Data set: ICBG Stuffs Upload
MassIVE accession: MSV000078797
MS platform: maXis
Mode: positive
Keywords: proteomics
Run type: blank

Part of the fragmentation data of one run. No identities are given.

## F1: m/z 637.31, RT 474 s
[90.98,24%] / [116.56,23%] / [147.12,26%] / [147.15,24%] / [158.97,75%] / [182.93,24%] / [199.13,30%] / [209.82,33%] / [226.95,72%] / [229.17,25%] / [232.93,24%] / [234.12,25%] / [254.84,24%] / [268.34,27%] / [337.02,100%] / [338.04,24%] / [393.09,42%] / [525.18,52%] / [555.35,30%] / [575.38,25%] / [581.24,90%] / [582.23,52%] / [616.39,25%] / [629.71,23%] / [633.04,26%] / [634.73,27%] / [637.31,27%] / [637.39,38%]

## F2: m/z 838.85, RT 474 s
[56.16,24%] / [79.50,23%] / [90.64,29%] / [90.98,31%] / [133.98,20%] / [135.00,24%] / [158.96,46%] / [175.13,23%] / [221.12,25%] / [226.95,100%] / [233.11,24%] / [263.13,19%] / [269.07,19%] / [270.97,23%] / [273.30,35%] / [277.09,27%] / [294.95,27%] / [297.27,22%] / [330.85,25%] / [362.93,43%] / [401.33,22%] / [404.32,23%] / [430.91,36%] / [464.86,23%] / [511.24,25%] / [517.83,21%] / [591.75,19%] / [838.69,25%]

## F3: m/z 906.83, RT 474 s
[82.07,19%] / [157.31,14%] / [177.71,15%] / [188.79,19%] / [194.37,20%] / [226.95,100%] / [226.98,24%] / [254.04,19%] / [279.37,15%] / [294.94,22%] / [362.92,42%] / [363.91,14%] / [371.17,48%] / [430.49,17%] / [430.90,32%] / [430.93,15%] / [430.96,15%] / [443.33,14%] / [444.22,14%] / [498.91,18%] / [527.38,14%] / [531.28,16%] / [578.85,23%] / [624.88,17%] / [656.94,14%] / [702.87,15%] / [714.66,14%] / [882.92,22%]

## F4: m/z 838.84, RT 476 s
[67.98,11%] / [86.56,12%] / [158.97,23%] / [160.99,10%] / [174.09,15%] / [178.27,9%] / [200.00,9%] / [201.51,12%] / [222.90,10%] / [226.95,100%] / [226.98,14%] / [270.98,11%] / [315.18,13%] / [362.93,15%] / [364.92,9%] / [390.22,12%] / [497.80,12%] / [566.87,13%] / [569.36,10%] / [578.83,10%] / [609.53,12%] / [612.42,12%] / [613.54,10%] / [634.87,11%] / [636.38,14%] / [637.59,12%] / [749.60,13%] / [835.52,12%]

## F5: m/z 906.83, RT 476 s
[57.73,26%] / [81.73,18%] / [90.98,21%] / [100.43,23%] / [127.62,22%] / [158.96,42%] / [226.95,100%] / [242.92,19%] / [285.71,25%] / [287.00,24%] / [304.85,22%] / [309.91,21%] / [311.15,17%] / [362.92,32%] / [362.95,36%] / [397.09,25%] / [430.90,44%] / [466.37,18%] / [501.23,21%] / [505.87,17%] / [507.14,20%] / [555.97,19%] / [636.77,19%] / [658.34,19%] / [711.15,28%] / [826.13,26%] / [884.06,20%] / [903.60,22%]

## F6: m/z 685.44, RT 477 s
[151.28,13%] / [153.05,17%] / [158.96,15%] / [159.00,16%] / [177.12,17%] / [222.27,15%] / [226.96,15%] / [230.92,14%] / [232.02,12%] / [265.10,13%] / [274.03,16%] / [282.98,14%] / [298.91,12%] / [338.78,16%] / [345.21,13%] / [349.24,13%] / [399.28,13%] / [443.36,13%] / [452.83,14%] / [461.33,15%] / [481.80,13%] / [504.77,13%] / [514.00,15%] / [536.88,14%] / [619.54,12%] / [643.25,13%] / [683.43,13%] / [685.44,100%]

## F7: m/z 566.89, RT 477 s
[58.62,22%] / [81.10,24%] / [85.79,28%] / [87.55,23%] / [89.75,24%] / [90.52,24%] / [90.97,30%] / [132.99,24%] / [133.38,25%] / [141.92,26%] / [158.96,100%] / [199.07,26%] / [226.95,78%] / [228.97,22%] / [235.12,22%] / [244.17,30%] / [255.19,32%] / [293.14,23%] / [342.88,22%] / [345.24,26%] / [379.27,23%] / [497.37,23%] / [502.82,23%] / [505.38,24%] / [532.36,27%] / [535.79,23%] / [564.84,31%] / [565.38,24%]

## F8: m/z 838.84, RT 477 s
[68.00,17%] / [90.98,21%] / [132.98,17%] / [158.97,20%] / [163.00,22%] / [187.47,20%] / [200.02,18%] / [202.48,18%] / [226.95,100%] / [227.97,25%] / [249.12,23%] / [254.95,18%] / [259.12,21%] / [294.93,19%] / [296.77,17%] / [296.86,19%] / [362.92,59%] / [371.14,17%] / [433.29,19%] / [439.18,22%] / [445.23,19%] / [571.40,17%] / [586.91,21%] / [648.87,18%] / [762.04,17%] / [766.60,18%] / [837.18,20%] / [838.60,19%]

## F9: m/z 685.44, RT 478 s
[122.93,12%] / [133.11,13%] / [145.08,11%] / [157.13,11%] / [159.70,12%] / [163.94,11%] / [201.13,10%] / [279.98,15%] / [289.01,12%] / [295.15,15%] / [339.36,15%] / [345.02,14%] / [362.10,11%] / [365.55,13%] / [389.24,16%] / [415.31,10%] / [434.85,14%] / [479.31,11%] / [536.61,11%] / [643.31,14%] / [646.85,15%] / [662.77,15%] / [664.79,16%] / [682.14,11%] / [683.35,12%] / [683.91,13%] / [685.44,100%] / [685.53,12%]

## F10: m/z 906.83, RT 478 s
[104.07,21%] / [123.05,19%] / [158.96,28%] / [193.33,18%] / [207.09,25%] / [209.08,17%] / [226.95,100%] / [227.95,19%] / [231.57,21%] / [242.91,20%] / [291.16,20%] / [295.11,17%] / [301.22,20%] / [345.23,28%] / [362.92,52%] / [425.17,18%] / [430.90,26%] / [430.92,23%] / [431.92,22%] / [460.86,21%] / [474.32,19%] / [495.37,19%] / [499.90,19%] / [644.36,19%] / [681.88,19%] / [743.53,20%] / [803.50,18%] / [905.10,18%]

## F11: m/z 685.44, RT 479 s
[158.96,14%] / [203.06,11%] / [226.96,11%] / [227.96,11%] / [252.02,11%] / [253.11,10%] / [282.86,11%] / [297.60,11%] / [311.30,12%] / [343.02,11%] / [366.90,11%] / [375.18,13%] / [379.11,12%] / [430.35,11%] / [431.23,15%] / [580.93,11%] / [601.56,11%] / [602.88,13%] / [619.56,11%] / [626.32,11%] / [643.29,21%] / [644.31,19%] / [669.99,16%] / [673.91,11%] / [682.23,12%] / [685.43,100%] / [685.56,11%] / [685.81,11%]

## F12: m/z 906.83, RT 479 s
[120.99,17%] / [158.96,12%] / [175.04,17%] / [177.10,12%] / [226.00,12%] / [226.95,100%] / [227.95,13%] / [228.94,17%] / [285.25,14%] / [328.23,14%] / [329.24,15%] / [362.88,11%] / [362.93,22%] / [372.17,11%] / [407.20,15%] / [424.90,12%] / [430.90,24%] / [465.21,12%] / [472.89,14%] / [492.88,18%] / [509.76,13%] / [534.84,13%] / [571.79,12%] / [658.96,12%] / [705.68,14%] / [713.51,13%] / [874.61,13%] / [875.69,11%]

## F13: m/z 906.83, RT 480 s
[52.31,20%] / [63.08,16%] / [83.41,15%] / [92.58,17%] / [97.10,15%] / [153.13,16%] / [158.96,51%] / [177.09,15%] / [209.04,17%] / [209.08,14%] / [226.79,14%] / [226.95,100%] / [227.06,18%] / [227.96,14%] / [228.96,14%] / [235.13,14%] / [247.07,21%] / [251.10,15%] / [263.16,17%] / [266.90,20%] / [362.92,24%] / [429.24,15%] / [430.90,23%] / [498.88,17%] / [591.75,21%] / [728.62,19%] / [864.29,14%] / [902.66,18%]

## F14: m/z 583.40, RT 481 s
[153.06,17%] / [213.11,14%] / [216.77,16%] / [222.91,16%] / [267.04,20%] / [271.38,17%] / [282.16,17%] / [291.29,15%] / [310.16,15%] / [349.16,22%] / [371.14,20%] / [402.87,18%] / [405.22,14%] / [405.81,14%] / [432.64,15%] / [449.28,20%] / [459.31,16%] / [475.76,18%] / [505.34,21%] / [563.92,21%] / [567.45,14%] / [569.50,16%] / [570.78,18%] / [577.89,18%] / [581.38,18%] / [583.38,100%] / [583.44,28%] / [583.67,17%]

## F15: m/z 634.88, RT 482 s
[65.90,12%] / [114.57,19%] / [120.73,16%] / [158.96,82%] / [197.12,16%] / [211.07,13%] / [226.95,100%] / [230.92,15%] / [239.24,12%] / [249.08,17%] / [286.13,15%] / [343.22,14%] / [375.21,14%] / [381.21,19%] / [393.08,13%] / [409.26,15%] / [431.77,15%] / [435.20,19%] / [451.74,13%] / [468.14,14%] / [471.29,18%] / [502.80,14%] / [506.35,13%] / [506.71,14%] / [577.36,12%] / [623.42,13%] / [632.47,13%] / [633.31,13%]

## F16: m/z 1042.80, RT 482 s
[58.19,17%] / [71.29,22%] / [83.76,19%] / [116.56,21%] / [118.97,18%] / [133.28,18%] / [158.96,31%] / [162.94,19%] / [176.97,19%] / [200.95,17%] / [204.32,20%] / [205.08,18%] / [211.98,18%] / [226.95,100%] / [238.95,21%] / [294.94,21%] / [297.18,20%] / [362.93,26%] / [363.91,19%] / [371.16,17%] / [372.91,22%] / [430.92,26%] / [431.91,21%] / [456.93,22%] / [465.15,19%] / [728.79,18%] / [743.70,17%] / [772.75,19%]

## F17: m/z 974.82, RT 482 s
[96.20,19%] / [115.27,15%] / [137.42,20%] / [158.96,35%] / [173.06,16%] / [205.63,15%] / [216.93,14%] / [226.95,100%] / [227.95,15%] / [228.95,17%] / [233.06,18%] / [246.06,15%] / [286.99,14%] / [287.09,16%] / [294.94,14%] / [294.95,20%] / [303.21,16%] / [338.91,18%] / [353.21,19%] / [362.93,41%] / [385.28,19%] / [430.91,21%] / [498.92,16%] / [542.86,15%] / [602.78,20%] / [741.11,16%] / [772.80,15%] / [971.47,18%]

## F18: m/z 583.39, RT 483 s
[123.48,13%] / [128.96,13%] / [132.99,16%] / [158.96,13%] / [177.06,19%] / [189.09,15%] / [192.53,14%] / [223.91,14%] / [231.95,13%] / [244.88,14%] / [322.88,13%] / [331.89,13%] / [349.24,14%] / [380.86,14%] / [381.87,18%] / [389.30,14%] / [409.26,14%] / [481.27,14%] / [546.76,15%] / [548.05,15%] / [549.57,17%] / [558.72,13%] / [561.87,17%] / [580.03,14%] / [581.38,24%] / [581.73,17%] / [583.39,100%] / [583.52,16%]

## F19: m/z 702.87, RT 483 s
[110.08,18%] / [123.11,19%] / [135.00,16%] / [158.27,19%] / [158.96,66%] / [175.26,16%] / [189.05,21%] / [220.13,16%] / [221.07,17%] / [226.95,100%] / [226.98,16%] / [227.96,28%] / [229.97,21%] / [246.92,18%] / [294.93,23%] / [320.18,16%] / [362.92,32%] / [371.18,18%] / [387.22,17%] / [435.27,17%] / [501.38,22%] / [542.80,19%] / [579.99,21%] / [584.72,17%] / [589.88,17%] / [678.83,18%] / [699.48,23%] / [700.95,20%]

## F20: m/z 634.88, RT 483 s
[49.94,19%] / [51.35,16%] / [62.55,17%] / [135.67,14%] / [149.00,16%] / [152.15,14%] / [154.30,16%] / [158.96,63%] / [158.98,15%] / [162.76,17%] / [225.95,19%] / [226.95,100%] / [239.16,16%] / [258.87,15%] / [329.26,15%] / [362.93,17%] / [366.89,15%] / [457.31,14%] / [517.55,15%] / [549.31,17%] / [603.40,15%] / [605.40,15%] / [616.07,16%] / [632.51,15%] / [633.37,20%] / [634.53,15%] / [634.60,15%] / [635.09,20%]

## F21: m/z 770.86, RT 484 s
[81.99,21%] / [101.48,22%] / [105.08,27%] / [158.96,85%] / [161.26,24%] / [185.08,26%] / [223.09,26%] / [226.95,100%] / [227.96,22%] / [248.01,27%] / [337.18,22%] / [362.92,36%] / [403.32,25%] / [415.19,22%] / [430.91,21%] / [507.16,22%] / [517.49,22%] / [547.77,23%] / [567.55,22%] / [569.44,21%] / [661.51,21%] / [708.78,21%] / [738.46,27%] / [746.17,22%] / [754.63,21%] / [757.25,21%] / [767.56,21%] / [770.52,22%]

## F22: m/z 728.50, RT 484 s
[114.21,20%] / [158.96,19%] / [190.39,18%] / [199.35,21%] / [251.22,19%] / [252.87,22%] / [262.90,23%] / [265.95,21%] / [320.87,22%] / [331.23,19%] / [361.16,19%] / [365.26,18%] / [377.30,22%] / [419.28,19%] / [486.40,25%] / [506.22,22%] / [599.36,19%] / [618.74,22%] / [648.85,22%] / [671.50,21%] / [685.44,100%] / [686.44,34%] / [686.53,28%] / [687.45,28%] / [699.92,22%] / [706.49,19%] / [728.49,37%] / [728.63,22%]

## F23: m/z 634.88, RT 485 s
[119.09,12%] / [158.96,100%] / [159.97,12%] / [212.88,11%] / [226.95,49%] / [226.98,15%] / [227.96,12%] / [257.04,15%] / [262.89,13%] / [271.65,12%] / [273.17,15%] / [348.17,12%] / [351.21,12%] / [433.28,13%] / [443.39,12%] / [486.42,12%] / [491.29,13%] / [520.83,15%] / [531.42,11%] / [581.85,14%] / [591.05,12%] / [599.40,12%] / [603.89,11%] / [606.98,16%] / [614.37,13%] / [618.08,12%] / [631.43,11%] / [634.92,14%]

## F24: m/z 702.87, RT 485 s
[125.43,13%] / [153.89,19%] / [158.96,47%] / [166.98,11%] / [212.18,15%] / [226.95,100%] / [227.95,12%] / [260.35,10%] / [293.08,12%] / [298.31,11%] / [339.16,10%] / [362.93,12%] / [363.93,10%] / [371.16,19%] / [399.22,12%] / [417.26,14%] / [430.90,12%] / [502.48,10%] / [531.30,10%] / [563.48,11%] / [589.48,10%] / [665.42,12%] / [668.36,11%] / [670.94,11%] / [686.93,12%] / [699.93,11%] / [700.59,10%] / [701.13,11%]

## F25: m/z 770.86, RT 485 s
[108.39,14%] / [113.90,18%] / [158.97,46%] / [167.96,18%] / [226.95,100%] / [226.98,24%] / [297.07,16%] / [302.19,21%] / [362.95,16%] / [364.92,15%] / [366.93,21%] / [399.20,15%] / [415.20,19%] / [424.91,17%] / [462.33,17%] / [556.40,25%] / [603.52,15%] / [603.82,18%] / [619.38,16%] / [628.36,16%] / [675.38,15%] / [712.63,15%] / [713.69,16%] / [734.68,15%] / [738.98,15%] / [751.52,18%] / [751.65,19%] / [770.67,17%]

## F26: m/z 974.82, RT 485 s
[51.23,17%] / [158.96,38%] / [202.40,15%] / [213.87,14%] / [226.95,100%] / [228.95,17%] / [246.60,15%] / [248.06,17%] / [249.28,19%] / [315.14,18%] / [322.87,18%] / [360.91,16%] / [362.93,22%] / [362.99,26%] / [399.22,26%] / [425.87,16%] / [431.91,16%] / [439.19,14%] / [457.30,13%] / [480.25,16%] / [557.36,18%] / [570.88,14%] / [577.20,16%] / [653.39,13%] / [714.95,18%] / [733.96,16%] / [785.84,16%] / [802.73,17%]

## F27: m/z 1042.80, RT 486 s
[126.39,17%] / [157.49,18%] / [158.97,26%] / [158.99,20%] / [165.09,17%] / [226.95,100%] / [233.14,19%] / [247.26,16%] / [303.55,20%] / [362.93,36%] / [381.22,16%] / [383.20,25%] / [430.18,22%] / [430.91,67%] / [465.40,21%] / [498.87,18%] / [498.90,17%] / [498.94,20%] / [520.76,16%] / [567.30,17%] / [567.88,17%] / [634.87,29%] / [634.95,18%] / [687.43,16%] / [711.12,22%] / [840.60,16%] / [941.77,16%] / [983.38,19%]

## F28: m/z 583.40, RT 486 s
[123.04,62%] / [128.96,64%] / [130.02,49%] / [131.00,68%] / [133.98,65%] / [190.81,57%] / [226.93,67%] / [235.14,61%] / [244.92,54%] / [266.87,57%] / [330.89,74%] / [339.16,57%] / [348.91,81%] / [352.86,60%] / [371.17,61%] / [375.30,50%] / [402.85,50%] / [452.82,53%] / [469.41,56%] / [474.87,54%] / [487.29,53%] / [545.39,54%] / [554.33,62%] / [576.85,74%] / [583.34,61%] / [583.40,94%] / [583.51,100%] / [583.54,53%]

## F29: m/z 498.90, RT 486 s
[90.98,18%] / [123.04,28%] / [129.98,25%] / [144.93,18%] / [149.12,35%] / [158.96,100%] / [162.94,19%] / [184.89,20%] / [209.12,26%] / [221.92,18%] / [226.95,56%] / [273.13,22%] / [279.35,21%] / [291.19,20%] / [315.88,17%] / [322.13,19%] / [366.88,18%] / [371.15,21%] / [373.29,20%] / [373.74,22%] / [388.22,19%] / [413.26,34%] / [469.77,27%] / [496.34,18%] / [496.40,19%] / [496.82,33%] / [496.87,32%] / [497.33,27%]

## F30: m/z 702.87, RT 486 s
[45.40,17%] / [77.20,13%] / [90.98,13%] / [109.24,12%] / [110.07,13%] / [115.31,13%] / [158.96,43%] / [164.00,11%] / [226.95,100%] / [227.96,19%] / [321.19,13%] / [329.23,11%] / [344.19,12%] / [357.21,17%] / [362.94,19%] / [363.25,15%] / [373.21,12%] / [430.92,14%] / [439.78,13%] / [550.31,12%] / [633.42,13%] / [635.77,17%] / [661.47,17%] / [670.45,13%] / [683.14,12%] / [700.02,13%] / [700.45,15%] / [700.58,12%]

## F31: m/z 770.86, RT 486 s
[46.55,15%] / [90.97,16%] / [108.78,16%] / [158.96,61%] / [158.99,17%] / [164.08,19%] / [184.90,23%] / [187.23,17%] / [193.09,19%] / [226.95,100%] / [227.96,20%] / [228.96,19%] / [300.07,17%] / [327.17,16%] / [343.21,17%] / [362.93,34%] / [363.18,16%] / [365.20,18%] / [430.90,17%] / [475.40,17%] / [503.33,17%] / [543.51,15%] / [566.89,15%] / [669.59,16%] / [671.37,17%] / [746.17,16%] / [747.51,18%] / [768.65,19%]

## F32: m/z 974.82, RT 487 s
[96.75,17%] / [117.08,16%] / [118.98,19%] / [124.28,25%] / [158.96,17%] / [207.08,18%] / [226.95,100%] / [227.97,20%] / [228.96,18%] / [288.85,18%] / [294.94,28%] / [301.23,16%] / [362.92,16%] / [362.93,18%] / [364.93,16%] / [399.21,18%] / [430.91,73%] / [432.16,26%] / [432.91,18%] / [438.19,17%] / [474.89,17%] / [481.74,25%] / [497.30,16%] / [660.87,17%] / [664.91,16%] / [806.15,26%] / [811.68,18%] / [863.53,19%]

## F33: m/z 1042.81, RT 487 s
[107.44,32%] / [158.96,20%] / [163.35,17%] / [226.95,100%] / [272.10,23%] / [362.92,38%] / [371.20,18%] / [372.90,19%] / [384.03,20%] / [385.14,25%] / [418.42,24%] / [430.84,18%] / [430.90,30%] / [431.92,19%] / [498.90,34%] / [502.89,25%] / [533.28,22%] / [567.91,24%] / [585.77,20%] / [614.82,19%] / [637.59,18%] / [660.39,20%] / [672.07,18%] / [719.30,19%] / [764.82,21%] / [774.70,17%] / [791.21,18%] / [1032.71,18%]

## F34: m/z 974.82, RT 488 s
[61.77,17%] / [72.18,21%] / [74.90,20%] / [101.12,25%] / [140.93,22%] / [151.03,26%] / [158.66,22%] / [159.97,20%] / [226.66,24%] / [226.95,100%] / [226.99,26%] / [230.93,19%] / [294.94,20%] / [331.19,20%] / [362.93,45%] / [363.92,25%] / [366.90,17%] / [427.84,17%] / [430.91,40%] / [431.91,17%] / [432.91,17%] / [478.26,22%] / [498.89,19%] / [574.84,21%] / [607.23,21%] / [659.28,18%] / [676.26,17%] / [761.63,21%]

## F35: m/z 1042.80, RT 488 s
[158.96,29%] / [172.54,25%] / [183.10,29%] / [226.95,100%] / [227.07,26%] / [242.93,28%] / [294.93,25%] / [362.23,24%] / [362.92,58%] / [497.05,28%] / [498.92,32%] / [499.92,30%] / [542.46,28%] / [566.88,34%] / [573.47,25%] / [599.30,29%] / [652.77,27%] / [685.42,25%] / [690.81,26%] / [702.87,28%] / [711.51,25%] / [719.22,29%] / [719.88,27%] / [728.77,28%] / [754.81,30%] / [824.72,65%] / [948.74,28%] / [1014.65,25%]

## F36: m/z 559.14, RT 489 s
[149.93,39%] / [180.96,46%] / [184.27,46%] / [191.12,49%] / [197.11,50%] / [220.93,70%] / [225.11,43%] / [226.95,43%] / [230.93,40%] / [235.13,55%] / [244.89,50%] / [291.15,48%] / [304.24,40%] / [321.19,39%] / [341.19,43%] / [349.28,47%] / [351.24,42%] / [353.18,53%] / [357.21,44%] / [380.87,40%] / [471.42,59%] / [525.83,51%] / [541.41,40%] / [557.44,44%] / [559.13,64%] / [559.37,47%] / [559.40,100%] / [559.44,74%]

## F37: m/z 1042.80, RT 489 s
[48.93,22%] / [49.76,23%] / [125.42,18%] / [158.97,21%] / [226.95,100%] / [227.95,19%] / [230.93,19%] / [242.93,17%] / [265.97,21%] / [294.93,22%] / [335.17,20%] / [362.93,74%] / [371.17,26%] / [376.32,21%] / [381.19,19%] / [399.36,20%] / [430.91,82%] / [431.84,18%] / [432.92,19%] / [498.91,24%] / [505.41,19%] / [660.86,18%] / [784.07,24%] / [784.81,18%] / [799.85,18%] / [889.47,20%] / [932.83,23%] / [974.44,21%]

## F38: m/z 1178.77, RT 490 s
[158.96,51%] / [226.96,100%] / [227.94,29%] / [288.93,26%] / [301.21,31%] / [362.92,58%] / [383.25,25%] / [430.92,78%] / [439.13,28%] / [465.69,36%] / [498.90,37%] / [502.86,27%] / [517.44,28%] / [568.93,26%] / [661.80,28%] / [688.76,25%] / [702.45,27%] / [703.87,26%] / [741.28,29%] / [759.00,31%] / [801.85,34%] / [834.06,26%] / [876.69,29%] / [881.57,30%] / [887.75,30%] / [947.81,28%] / [961.20,34%] / [966.84,26%]

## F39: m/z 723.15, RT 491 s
[106.48,26%] / [135.36,19%] / [150.13,23%] / [158.96,34%] / [176.04,24%] / [226.94,47%] / [230.94,20%] / [275.14,20%] / [284.35,20%] / [317.21,20%] / [336.18,21%] / [385.18,18%] / [403.94,19%] / [404.18,20%] / [476.83,21%] / [516.58,21%] / [530.80,24%] / [627.44,19%] / [651.43,21%] / [654.76,22%] / [683.00,24%] / [685.44,100%] / [686.45,25%] / [702.97,24%] / [720.45,23%] / [720.96,20%] / [722.96,21%] / [723.01,19%]

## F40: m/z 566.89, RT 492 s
[51.36,16%] / [90.97,16%] / [107.47,20%] / [115.89,15%] / [137.84,18%] / [158.73,17%] / [158.96,89%] / [160.97,16%] / [162.94,16%] / [187.57,15%] / [219.13,14%] / [225.05,14%] / [226.95,100%] / [228.95,14%] / [294.94,16%] / [312.32,15%] / [362.91,15%] / [379.27,15%] / [383.26,18%] / [404.86,15%] / [411.30,14%] / [439.20,22%] / [468.81,15%] / [545.86,16%] / [564.38,16%] / [565.35,15%] / [566.61,16%] / [567.02,22%]

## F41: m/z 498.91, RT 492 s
[46.55,19%] / [54.81,22%] / [72.00,18%] / [107.97,22%] / [129.75,18%] / [131.78,18%] / [152.26,21%] / [158.96,100%] / [161.02,18%] / [162.94,27%] / [184.07,19%] / [184.89,15%] / [207.93,23%] / [220.12,15%] / [226.95,63%] / [229.84,17%] / [230.92,15%] / [248.94,21%] / [269.18,20%] / [273.18,28%] / [305.85,16%] / [314.17,18%] / [423.31,17%] / [434.90,16%] / [496.33,23%] / [496.38,23%] / [496.84,19%] / [497.34,18%]

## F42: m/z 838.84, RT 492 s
[45.23,12%] / [62.92,11%] / [64.62,9%] / [111.08,9%] / [117.10,11%] / [158.97,23%] / [159.10,10%] / [159.98,11%] / [177.06,10%] / [196.08,10%] / [226.26,10%] / [226.95,100%] / [281.28,9%] / [294.94,21%] / [362.93,50%] / [422.92,9%] / [430.91,27%] / [439.59,10%] / [498.90,12%] / [504.33,9%] / [511.22,10%] / [515.87,10%] / [519.78,9%] / [573.80,9%] / [624.41,10%] / [639.46,12%] / [750.73,9%] / [810.04,9%]

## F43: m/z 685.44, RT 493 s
[100.33,14%] / [123.04,16%] / [226.95,16%] / [230.94,16%] / [243.94,15%] / [246.30,13%] / [259.76,15%] / [274.14,14%] / [334.86,15%] / [346.25,17%] / [375.05,14%] / [383.83,14%] / [404.85,16%] / [444.34,14%] / [461.60,20%] / [535.66,13%] / [553.04,14%] / [596.53,14%] / [619.52,23%] / [637.49,14%] / [660.44,18%] / [667.44,19%] / [682.45,19%] / [682.82,17%] / [683.59,16%] / [685.37,32%] / [685.44,100%] / [685.64,24%]

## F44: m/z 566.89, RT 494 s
[71.05,17%] / [90.98,23%] / [96.89,29%] / [129.34,29%] / [135.06,25%] / [158.96,88%] / [159.97,23%] / [184.89,24%] / [226.95,100%] / [230.93,19%] / [287.15,24%] / [298.94,21%] / [309.56,30%] / [330.23,17%] / [333.28,17%] / [360.16,20%] / [362.86,17%] / [395.22,20%] / [405.81,22%] / [501.39,17%] / [501.46,18%] / [504.30,17%] / [509.20,18%] / [529.25,18%] / [532.33,24%] / [564.36,18%] / [564.65,19%] / [565.29,20%]

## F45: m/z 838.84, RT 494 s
[59.78,13%] / [73.56,10%] / [74.40,9%] / [98.91,10%] / [120.99,10%] / [135.01,12%] / [158.96,39%] / [179.04,11%] / [183.36,11%] / [191.13,10%] / [199.21,10%] / [208.12,11%] / [210.57,10%] / [224.93,12%] / [226.95,100%] / [227.95,9%] / [273.10,11%] / [298.65,10%] / [362.92,38%] / [363.93,10%] / [371.14,10%] / [403.90,11%] / [425.34,11%] / [430.92,29%] / [706.73,11%] / [722.81,12%] / [784.62,9%] / [839.22,9%]

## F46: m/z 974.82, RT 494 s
[93.20,25%] / [105.01,32%] / [122.93,25%] / [135.88,27%] / [158.97,82%] / [188.89,25%] / [200.59,29%] / [206.20,31%] / [226.95,100%] / [243.94,25%] / [256.97,26%] / [278.18,26%] / [362.92,74%] / [369.25,31%] / [370.03,27%] / [378.33,33%] / [430.91,59%] / [456.83,36%] / [496.34,46%] / [507.07,25%] / [532.37,32%] / [532.83,26%] / [566.90,34%] / [694.38,29%] / [750.72,25%] / [906.63,25%] / [971.70,28%] / [974.62,33%]

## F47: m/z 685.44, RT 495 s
[94.05,8%] / [158.96,6%] / [162.94,6%] / [175.14,6%] / [222.13,9%] / [233.12,6%] / [351.97,6%] / [385.22,6%] / [388.24,7%] / [416.76,6%] / [427.18,7%] / [439.16,7%] / [495.27,6%] / [499.27,8%] / [499.34,6%] / [555.36,8%] / [559.78,6%] / [597.33,7%] / [597.42,9%] / [615.44,7%] / [651.45,6%] / [683.12,8%] / [683.48,7%] / [683.54,8%] / [683.81,7%] / [685.43,100%] / [685.62,12%] / [685.67,7%]

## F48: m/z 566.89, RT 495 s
[74.71,13%] / [75.88,17%] / [91.33,18%] / [108.08,17%] / [117.12,19%] / [138.06,14%] / [158.96,38%] / [184.92,16%] / [226.95,100%] / [226.99,14%] / [227.96,15%] / [241.22,14%] / [244.89,16%] / [277.14,19%] / [298.92,16%] / [362.32,16%] / [379.06,17%] / [420.88,17%] / [433.35,14%] / [447.00,14%] / [524.33,13%] / [542.02,13%] / [545.37,17%] / [563.33,17%] / [563.39,21%] / [564.38,15%] / [565.36,32%] / [566.65,12%]

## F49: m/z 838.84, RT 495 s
[49.11,11%] / [73.89,11%] / [104.30,11%] / [135.00,11%] / [158.96,34%] / [226.95,100%] / [270.98,9%] / [275.15,10%] / [294.94,20%] / [301.22,9%] / [302.22,9%] / [319.22,10%] / [329.24,9%] / [335.21,13%] / [362.92,24%] / [362.96,19%] / [374.80,9%] / [394.40,9%] / [408.63,12%] / [415.32,11%] / [429.37,11%] / [430.97,13%] / [446.81,12%] / [487.69,12%] / [511.11,10%] / [535.36,12%] / [635.45,16%] / [817.05,10%]

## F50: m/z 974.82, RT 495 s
[54.90,28%] / [101.48,33%] / [123.09,34%] / [128.95,34%] / [142.26,26%] / [158.96,65%] / [200.94,28%] / [208.84,26%] / [226.95,100%] / [237.20,24%] / [294.94,45%] / [301.20,23%] / [302.23,29%] / [309.19,23%] / [335.24,31%] / [362.92,50%] / [385.06,25%] / [430.12,24%] / [430.91,49%] / [430.95,29%] / [431.93,26%] / [437.19,30%] / [566.86,27%] / [656.11,25%] / [708.65,28%] / [719.59,24%] / [906.49,26%] / [971.74,36%]

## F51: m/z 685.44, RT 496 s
[148.09,3%] / [273.12,3%] / [331.07,3%] / [345.15,3%] / [349.28,3%] / [369.19,4%] / [431.29,3%] / [461.69,3%] / [482.34,3%] / [503.36,3%] / [506.02,3%] / [571.03,3%] / [590.80,3%] / [623.55,3%] / [628.42,3%] / [650.88,3%] / [653.38,3%] / [670.55,3%] / [681.54,3%] / [682.45,3%] / [682.79,4%] / [683.16,4%] / [683.44,4%] / [683.55,3%] / [685.33,4%] / [685.44,100%] / [685.54,6%] / [685.57,4%]
